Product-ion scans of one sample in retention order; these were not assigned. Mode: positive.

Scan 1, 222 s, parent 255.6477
top [above 50% of base peak]: 239.087
high [15-50%]: 95.032 95.057 121.014 139.026 198.105 207.058
mid [4-15%]: 99.015 109.074 121.050 151.063 193.042 221.075 240.091

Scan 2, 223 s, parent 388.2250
top [above 50% of base peak]: 100.012 146.021
high [15-50%]: 118.023
mid [4-15%]: 114.029 128.007 128.045 142.027 168.152 174.053
low [below 4%]: 121.075 123.091 175.131 259.105 372.236

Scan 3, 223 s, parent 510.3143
top [above 50% of base peak]: 239.087 298.164 407.247
high [15-50%]: 263.198 299.167 408.251 466.324
mid [4-15%]: 95.032 207.059 240.090 467.326
low [below 4%]: 241.098 264.203 510.315

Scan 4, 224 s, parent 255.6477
top [above 50% of base peak]: 95.032 139.026 239.086
high [15-50%]: 95.058 99.016 121.014 121.050 154.110 193.042 198.105 207.059 221.076 223.055
mid [4-15%]: 240.088

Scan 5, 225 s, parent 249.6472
top [above 50% of base peak]: 95.031 121.014 139.026 198.105 225.070
high [15-50%]: 97.011 121.050 193.041 247.230
mid [4-15%]: 95.057 153.042 154.111 195.057 207.060

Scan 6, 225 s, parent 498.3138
top [above 50% of base peak]: 225.070 284.148 395.247 454.322
high [15-50%]: 227.086 396.251 455.326
mid [4-15%]: 95.032 207.059 226.074 285.152 411.245
low [below 4%]: 241.066 498.311

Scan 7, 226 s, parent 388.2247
top [above 50% of base peak]: 146.021
high [15-50%]: 100.011 128.010 142.025
mid [4-15%]: 85.993 114.029 116.007 118.023 147.024 160.039
low [below 4%]: 112.995 128.046 174.053 225.070

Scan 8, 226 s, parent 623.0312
top [above 50% of base peak]: 540.004 623.032
high [15-50%]: 393.963 475.990 477.985 558.014
mid [4-15%]: 289.932 331.944 351.950 413.970 415.966 455.984 457.979 541.007

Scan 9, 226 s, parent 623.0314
top [above 50% of base peak]: 540.004 623.032
high [15-50%]: 393.962 455.983 475.989 477.985 558.015
mid [4-15%]: 289.929 331.943 351.950 413.970 415.966 457.978 541.006

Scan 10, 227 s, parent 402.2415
top [above 50% of base peak]: 114.028 142.027
high [15-50%]: 86.030 160.039
mid [4-15%]: 112.047 115.030 116.009 138.032 156.043 170.023 174.055 234.074 234.117 384.230

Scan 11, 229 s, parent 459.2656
top [above 50% of base peak]: 130.025 146.022 186.020
high [15-50%]: 86.066 100.011 132.077 142.026 158.023 162.091 168.044 174.090 203.047 228.070 387.201

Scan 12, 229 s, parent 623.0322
top [above 50% of base peak]: 540.004 623.031
high [15-50%]: 393.963 477.983 558.015
mid [4-15%]: 331.945 351.951 353.220 413.973 415.967 455.981 457.978 475.987 541.003

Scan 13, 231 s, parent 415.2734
top [above 50% of base peak]: 86.030 114.028 142.027 159.054
high [15-50%]: 116.008 124.050 163.065 184.078
mid [4-15%]: 136.998 138.031 146.037 162.018 194.062 227.087

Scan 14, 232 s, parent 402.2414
top [above 50% of base peak]: 146.022
high [15-50%]: 100.011
mid [4-15%]: 118.024 142.026 147.025 156.044 188.073 202.053
low [below 4%]: 101.014 114.028 142.063 174.055

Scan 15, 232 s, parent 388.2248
top [above 50% of base peak]: 132.005 146.021
high [15-50%]: 85.994 100.011 142.026
mid [4-15%]: 89.030 104.007 114.028 118.024 128.009 156.042 174.055 188.037 350.221

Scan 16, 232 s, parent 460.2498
top [above 50% of base peak]: 158.023 186.020
high [15-50%]: 130.025 204.032
mid [4-15%]: 84.014 112.012 114.028 118.024 128.045 140.011 142.062 177.082 182.026 200.037

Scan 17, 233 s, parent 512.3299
top [above 50% of base peak]: 239.087 298.164
high [15-50%]: 299.167 409.263 468.339
mid [4-15%]: 95.032 207.059 240.091 241.102 410.266 469.341
low [below 4%]: 255.083 425.258 470.345

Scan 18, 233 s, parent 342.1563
top [above 50% of base peak]: 239.087
high [15-50%]: 95.031 207.058 298.163
mid [4-15%]: 99.016 151.064 152.036 153.042 165.045 208.064 211.114 240.089
low [below 4%]: 87.014 139.062

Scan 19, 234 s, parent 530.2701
top [above 50% of base peak]: 188.072
high [15-50%]: 100.011 142.063 358.249
mid [4-15%]: 98.956 118.024 156.044 173.000 189.076 197.997 254.027 340.238 359.253 447.242

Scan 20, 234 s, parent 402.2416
top [above 50% of base peak]: 146.021
high [15-50%]: 100.011 142.026
mid [4-15%]: 86.030 114.028 118.023 128.009 147.025 156.043 159.054 188.072
low [below 4%]: 96.015 142.063 202.052

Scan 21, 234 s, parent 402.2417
top [above 50% of base peak]: 146.021
high [15-50%]: 100.011
mid [4-15%]: 85.994 114.028 118.024 128.009 142.026 147.025 156.043 188.072 202.052
low [below 4%]: 86.030 96.015 101.015

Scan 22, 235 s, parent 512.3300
top [above 50% of base peak]: 239.087 298.164
high [15-50%]: 299.167 409.264 468.338
mid [4-15%]: 95.032 207.058 211.054 240.090 241.102 410.264 425.258 453.255 469.342

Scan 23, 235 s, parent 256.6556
top [above 50% of base peak]: 95.032 154.111 198.105 239.087
high [15-50%]: 99.016 121.014 139.025 211.053
mid [4-15%]: 95.057 121.050 153.043 193.042 207.059 221.074

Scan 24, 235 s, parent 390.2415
top [above 50% of base peak]: 100.011 146.022
high [15-50%]: 118.024 142.026
mid [4-15%]: 85.993 128.009 147.026 156.045 174.055 326.224
low [below 4%]: 128.045 132.006 328.238 374.249

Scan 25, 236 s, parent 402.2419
top [above 50% of base peak]: 146.022
high [15-50%]: 100.011 128.009 142.026
mid [4-15%]: 85.994 114.028 118.024 147.024 156.043 160.038 188.072
low [below 4%]: 96.016 174.056 202.052

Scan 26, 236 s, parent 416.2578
top [above 50% of base peak]: 114.028 142.026 160.038
mid [4-15%]: 87.014 115.032 128.046 130.025 143.030 161.042 174.055 248.097
low [below 4%]: 86.030 138.031 156.044

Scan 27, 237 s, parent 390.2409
top [above 50% of base peak]: 146.021
high [15-50%]: 100.011
mid [4-15%]: 118.024 128.009 142.027 147.025 174.055
low [below 4%]: 85.994 96.015

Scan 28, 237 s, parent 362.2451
top [above 50% of base peak]: 118.023
high [15-50%]: 72.013
mid [4-15%]: 98.031 100.011 102.063 132.039 137.000 144.043 162.091 163.091 164.098 284.211 298.223 342.196

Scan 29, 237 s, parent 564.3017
top [above 50% of base peak]: 262.079 432.255
high [15-50%]: 146.022 158.023 186.021 194.062 204.029 218.086 244.068 354.223 376.178 430.240 433.259
mid [4-15%]: 263.081

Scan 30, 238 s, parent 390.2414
top [above 50% of base peak]: 146.021
high [15-50%]: 100.011 128.009
mid [4-15%]: 85.994 118.023 142.026 174.055
low [below 4%]: 96.015 101.015 114.028 132.005 147.023 326.221

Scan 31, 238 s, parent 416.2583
top [above 50% of base peak]: 114.028 158.023 172.040
high [15-50%]: 130.025 142.026 144.042 160.038 181.076 194.062
mid [4-15%]: 116.044 128.046 136.999 182.063 370.249

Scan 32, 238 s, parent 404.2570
top [above 50% of base peak]: 114.028 142.026 160.038
high [15-50%]: 146.022
mid [4-15%]: 86.029 87.014 100.011 115.032 130.025 138.031 143.029 156.043 161.042 404.255

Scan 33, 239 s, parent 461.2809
top [above 50% of base peak]: 130.025 158.023 186.020
high [15-50%]: 140.010 162.091 168.044 182.025 203.048 228.070
mid [4-15%]: 84.014 112.013 114.029 142.026 182.062

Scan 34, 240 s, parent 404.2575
top [above 50% of base peak]: 114.029 142.026 146.021
high [15-50%]: 100.011 156.044 160.038 188.037 234.117
mid [4-15%]: 86.030 96.016 116.008 118.024 138.030 324.205

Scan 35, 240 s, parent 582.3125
top [above 50% of base peak]: 262.079 450.266
high [15-50%]: 451.268 582.312
mid [4-15%]: 136.038 263.082 280.091 394.130
low [below 4%]: 127.014 281.095 395.128 432.255 452.200 452.272

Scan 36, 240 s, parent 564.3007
top [above 50% of base peak]: 262.079 400.227 432.254
high [15-50%]: 244.067 401.230 430.238 433.257 564.300
mid [4-15%]: 212.040 216.070 218.088 232.067 263.082 376.177

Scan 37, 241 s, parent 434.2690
top [above 50% of base peak]: 130.025
high [15-50%]: 132.005 176.035
mid [4-15%]: 84.014 85.994 112.012 113.992 128.045 131.028 158.023 172.039
low [below 4%]: 174.056 177.039 186.055

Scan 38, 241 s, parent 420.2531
top [above 50% of base peak]: 128.046 174.055
high [15-50%]: 116.008 146.058 162.018
mid [4-15%]: 82.035 110.033 114.028 129.049 136.999 142.026 175.060 194.061 202.090

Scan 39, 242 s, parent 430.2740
top [above 50% of base peak]: 128.046 130.025 174.055
high [15-50%]: 84.014 132.005 146.058 176.035
mid [4-15%]: 82.035 85.994 142.063 148.037 158.022 188.072 387.198

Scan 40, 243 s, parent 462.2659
top [above 50% of base peak]: 158.023
high [15-50%]: 140.010 186.020 204.032
mid [4-15%]: 84.014 112.013 114.028 130.025 159.026 168.044 182.025 187.024 228.070 246.082

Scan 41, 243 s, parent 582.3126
top [above 50% of base peak]: 262.080 450.267
high [15-50%]: 136.037 280.092 451.268 582.313
mid [4-15%]: 263.082 394.129
low [below 4%]: 266.031 281.094 353.220 432.256 452.272 454.217

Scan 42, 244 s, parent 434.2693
top [above 50% of base peak]: 130.026 132.004 176.035
high [15-50%]: 158.022
mid [4-15%]: 84.014 85.993 113.991 126.029 136.041 172.039 177.037 186.056 218.085 264.091

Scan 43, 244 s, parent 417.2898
top [above 50% of base peak]: 86.030 114.028 142.026 159.054
high [15-50%]: 116.008 124.050 162.018 184.077
mid [4-15%]: 138.030 143.029 152.047 194.063 247.113 417.287

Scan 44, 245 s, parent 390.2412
top [above 50% of base peak]: 132.004
high [15-50%]: 85.994 142.026
mid [4-15%]: 100.011 104.006 114.028 128.010 133.007 146.021 174.055 188.035 294.194 340.203 352.237

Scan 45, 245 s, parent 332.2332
top [above 50% of base peak]: 89.030 130.025 208.189
high [15-50%]: 73.992 84.014 99.016 116.045 162.054 236.184 282.193
mid [4-15%]: 71.016 109.073 209.186 241.203

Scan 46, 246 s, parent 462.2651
top [above 50% of base peak]: 158.023
high [15-50%]: 186.020 204.032
mid [4-15%]: 84.014 112.013 114.028 118.023 130.025 140.011 159.026 168.045 182.024 200.037 246.081

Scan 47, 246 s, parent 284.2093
top [above 50% of base peak]: 240.216
high [15-50%]: 222.205 238.201
mid [4-15%]: 200.183 210.204 241.220
low [below 4%]: 82.034 95.056 109.074 182.173 210.170 220.188 239.205 284.205

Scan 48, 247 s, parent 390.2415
top [above 50% of base peak]: 132.005
high [15-50%]: 85.993 100.011 118.023 126.029 142.027 146.021 352.237
mid [4-15%]: 128.044 132.041 170.060 292.214 320.207 370.250

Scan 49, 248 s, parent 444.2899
top [above 50% of base peak]: 132.004
high [15-50%]: 142.063 188.072
mid [4-15%]: 85.994 133.007 160.075 184.077 184.114 230.122
low [below 4%]: 96.052 104.006 189.076 198.094 398.281

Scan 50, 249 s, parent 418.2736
top [above 50% of base peak]: 114.028 142.026 160.038
mid [4-15%]: 86.030 87.014 115.031 128.045 143.029 156.043 174.056 248.097
low [below 4%]: 138.031 161.042 216.069

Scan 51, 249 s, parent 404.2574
top [above 50% of base peak]: 146.021
high [15-50%]: 100.011
mid [4-15%]: 118.024 128.009 142.026 147.025 156.043 188.072
low [below 4%]: 85.994 101.014 142.061 202.054 238.199 284.210

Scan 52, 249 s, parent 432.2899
top [above 50% of base peak]: 132.005
high [15-50%]: 128.046 130.025 142.063 188.072
mid [4-15%]: 85.994 114.029 133.008 146.022 158.022 172.040 174.056 176.035 216.106

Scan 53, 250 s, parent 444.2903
top [above 50% of base peak]: 132.005
high [15-50%]: 142.062 168.044 188.072
mid [4-15%]: 85.994 133.008 158.023 160.074 184.078 186.020 228.069 230.123 444.289
low [below 4%]: 198.094

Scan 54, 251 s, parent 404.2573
top [above 50% of base peak]: 100.011 146.021
high [15-50%]: 118.023 152.048 156.043 170.060 188.072
mid [4-15%]: 126.029 142.027 142.063 147.025 198.057 216.070 234.081

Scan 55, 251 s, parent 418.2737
top [above 50% of base peak]: 114.028 142.026 160.039
high [15-50%]: 104.079 116.008 128.045 136.999 162.017 174.055 194.062
mid [4-15%]: 100.012 158.023 248.132 282.166

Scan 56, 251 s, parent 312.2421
top [above 50% of base peak]: 266.234
high [15-50%]: 267.236
mid [4-15%]: 95.056 210.166 224.184 248.222
low [below 4%]: 81.040 86.067 91.025 121.073 133.074 138.029 182.171 196.187

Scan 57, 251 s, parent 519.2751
top [above 50% of base peak]: 349.101 519.272
high [15-50%]: 317.072 347.085 368.200 517.259
mid [4-15%]: 128.046 174.055 184.056 205.049 315.058 350.104 350.192 386.212

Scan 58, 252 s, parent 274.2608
top [above 50% of base peak]: 274.261
high [15-50%]: 256.249
mid [4-15%]: 88.046 106.059
low [below 4%]: 70.032 102.064 107.062 139.979 157.990 167.976 185.989 212.220 230.231 257.253

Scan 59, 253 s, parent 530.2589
top [above 50% of base peak]: 362.189 380.200 398.211
high [15-50%]: 381.204 399.215 530.260
mid [4-15%]: 132.004 184.053 212.039 320.213 363.192 400.224
low [below 4%]: 142.064 382.210

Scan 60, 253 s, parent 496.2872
top [above 50% of base peak]: 192.046
high [15-50%]: 107.022 146.037 165.033 238.055
mid [4-15%]: 123.018 147.023 147.039 193.049 280.104
low [below 4%]: 166.035 234.059 239.058 300.108

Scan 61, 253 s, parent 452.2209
top [above 50% of base peak]: 282.046 317.248 452.219
high [15-50%]: 152.009 196.038 290.238 337.187 360.258 378.269 409.311
mid [4-15%]: 135.030 167.009 265.068 323.172

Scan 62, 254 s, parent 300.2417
top [above 50% of base peak]: 254.233
high [15-50%]: 236.221 255.237
mid [4-15%]: 226.237
low [below 4%]: 72.049 237.224

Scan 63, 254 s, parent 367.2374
top [above 50% of base peak]: 367.238
high [15-50%]: 365.223
mid [4-15%]: 95.030 139.025 149.050 167.060 239.086 254.235 279.159 298.169 307.227 331.228 349.237 365.269

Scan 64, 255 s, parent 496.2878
top [above 50% of base peak]: 192.046 322.227
high [15-50%]: 146.037 238.054 308.211 323.232
mid [4-15%]: 107.022 165.033 193.051 254.099 290.197 300.108 309.213 496.283

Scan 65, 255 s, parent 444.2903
top [above 50% of base peak]: 132.004 142.062
high [15-50%]: 188.072 230.122
mid [4-15%]: 85.994 96.052 138.067 143.066 158.023 160.075 184.077 184.114 189.075 398.283

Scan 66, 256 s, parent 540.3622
top [above 50% of base peak]: 239.087 298.163 496.372
high [15-50%]: 241.103 437.294 497.376
mid [4-15%]: 95.031 184.053 198.955 240.091 255.085 299.168 438.299 538.216

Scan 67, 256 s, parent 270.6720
top [above 50% of base peak]: 254.233
high [15-50%]: 95.031 154.111 198.104
mid [4-15%]: 86.030 99.016 100.047 121.049 139.026 153.040 211.055 239.086 240.090 255.237

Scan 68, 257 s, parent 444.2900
top [above 50% of base peak]: 132.004
high [15-50%]: 142.063 188.072 230.122 444.292
mid [4-15%]: 85.993 130.024 133.007 144.042 158.023 160.075 168.045 184.077 186.019

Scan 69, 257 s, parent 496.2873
top [above 50% of base peak]: 192.046
high [15-50%]: 107.022 146.037 165.033 238.055 322.227
mid [4-15%]: 123.019 147.021 193.050 234.059 280.105 308.211
low [below 4%]: 147.040 239.059

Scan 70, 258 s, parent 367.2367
top [above 50% of base peak]: 292.214 365.223 367.237
high [15-50%]: 288.219 333.243 347.262 365.270
mid [4-15%]: 137.082 193.075 219.039 293.216 318.199 329.247 334.252

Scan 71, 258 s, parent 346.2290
top [above 50% of base peak]: 300.221
high [15-50%]: 120.054 301.223
mid [4-15%]: 119.049 130.040 132.056 146.059 238.234 282.209 285.224 302.232 311.201 327.234 332.214

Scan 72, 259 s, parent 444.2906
top [above 50% of base peak]: 132.004 444.291
high [15-50%]: 114.029 142.026 142.062 188.073 230.122
mid [4-15%]: 85.994 130.026 144.042 158.022 160.038 160.075 184.077

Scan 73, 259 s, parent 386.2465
top [above 50% of base peak]: 100.011 146.022 152.048
high [15-50%]: 118.023 130.025
mid [4-15%]: 86.030 114.028 124.013 140.047 142.026 160.039 308.210 354.216 369.239

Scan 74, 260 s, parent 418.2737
top [above 50% of base peak]: 146.022
high [15-50%]: 100.011 128.009 130.025 152.048 194.062
mid [4-15%]: 116.007 118.024 128.045 132.006 137.000 142.026 174.056 282.167

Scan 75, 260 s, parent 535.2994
top [above 50% of base peak]: 175.066 203.063 221.075 231.060 242.066 277.068 517.288
high [15-50%]: 157.054 158.038 185.052 204.049 301.107 319.118 347.114

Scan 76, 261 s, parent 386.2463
top [above 50% of base peak]: 146.022
high [15-50%]: 85.994 100.011 128.009 268.250
mid [4-15%]: 118.024 126.030 140.045 144.079 154.027 162.090 168.044 269.252 354.217

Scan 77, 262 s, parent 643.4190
top [above 50% of base peak]: 333.194
high [15-50%]: 334.197
mid [4-15%]: 335.208

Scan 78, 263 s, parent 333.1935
top [above 50% of base peak]: 333.194
high [15-50%]: 84.998 112.996 316.179
mid [4-15%]: 81.040 95.057 102.026 107.056 109.074 112.011 123.093 144.041 190.031 229.061

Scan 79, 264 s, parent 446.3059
top [above 50% of base peak]: 132.004
high [15-50%]: 142.063 168.044 188.072
mid [4-15%]: 85.993 130.025 133.008 158.023 160.076 170.059 184.077 186.020 228.070 230.122

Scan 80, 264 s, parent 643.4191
top [above 50% of base peak]: 333.194
high [15-50%]: 268.250 314.258 334.197 335.209
mid [4-15%]: 316.271 336.213
low [below 4%]: 112.997 171.117 269.254 329.165 331.177 361.235 641.388

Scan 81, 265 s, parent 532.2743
top [above 50% of base peak]: 382.216 400.227
high [15-50%]: 364.205 383.219 401.231 532.274
mid [4-15%]: 212.039 365.207
low [below 4%]: 132.005 384.220 402.234

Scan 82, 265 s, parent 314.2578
top [above 50% of base peak]: 268.250
high [15-50%]: 212.183
mid [4-15%]: 226.199 250.239 269.253
low [below 4%]: 86.066 95.056 109.074 184.186 194.170 208.188 213.187 240.252 270.255

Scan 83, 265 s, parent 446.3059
top [above 50% of base peak]: 132.004
high [15-50%]: 142.063 168.044 188.072
mid [4-15%]: 85.993 116.008 130.025 142.026 158.022 160.075 162.018 174.056 228.071 230.121

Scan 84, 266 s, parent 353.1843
top [above 50% of base peak]: 351.205
high [15-50%]: 353.183
mid [4-15%]: 105.043 109.075 133.080 145.082 149.072 152.992 161.109 211.076 240.181 275.137 279.135 296.209

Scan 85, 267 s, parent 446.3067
top [above 50% of base peak]: 132.004
high [15-50%]: 86.030 114.029 128.045 142.026 142.063 159.053 174.055 184.078 188.073
mid [4-15%]: 85.994 158.023 162.017 230.122

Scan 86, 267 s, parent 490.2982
top [above 50% of base peak]: 158.023 186.020
high [15-50%]: 204.032
mid [4-15%]: 84.014 112.012 114.029 130.026 140.010 159.025 168.044 187.023 203.049 228.070 246.081

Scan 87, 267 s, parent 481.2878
top [above 50% of base peak]: 176.050
high [15-50%]: 130.040 222.059
mid [4-15%]: 177.053
low [below 4%]: 131.025 131.043 218.064 223.062 264.109 481.288

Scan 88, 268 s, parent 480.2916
top [above 50% of base peak]: 176.050
high [15-50%]: 130.040 222.059
mid [4-15%]: 131.043 177.054
low [below 4%]: 131.025 192.047 218.064 223.062 264.109

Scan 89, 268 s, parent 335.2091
top [above 50% of base peak]: 333.194 335.210
mid [4-15%]: 137.049 304.183 333.245
low [below 4%]: 79.023 111.062 138.031 149.036 225.098 289.254 291.229 292.250 318.199

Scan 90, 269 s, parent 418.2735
top [above 50% of base peak]: 132.005
high [15-50%]: 85.994 142.025 194.061 214.053
mid [4-15%]: 114.028 128.010 130.025 136.039 137.000 146.022 168.047 174.054 188.035

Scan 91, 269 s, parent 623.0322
top [above 50% of base peak]: 540.003 623.032
high [15-50%]: 293.199 393.965 475.991 477.984 558.015
mid [4-15%]: 331.944 333.193 351.950 413.972 415.965 455.983 541.009

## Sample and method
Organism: Ramaria cystidiophora var. citronella
MS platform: impact HD
Extract: methanol
Setting: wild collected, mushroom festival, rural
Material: mushroom fruiting body tissue
Study: Mount Pisgah Mushrooms 2019 Samples
MassIVE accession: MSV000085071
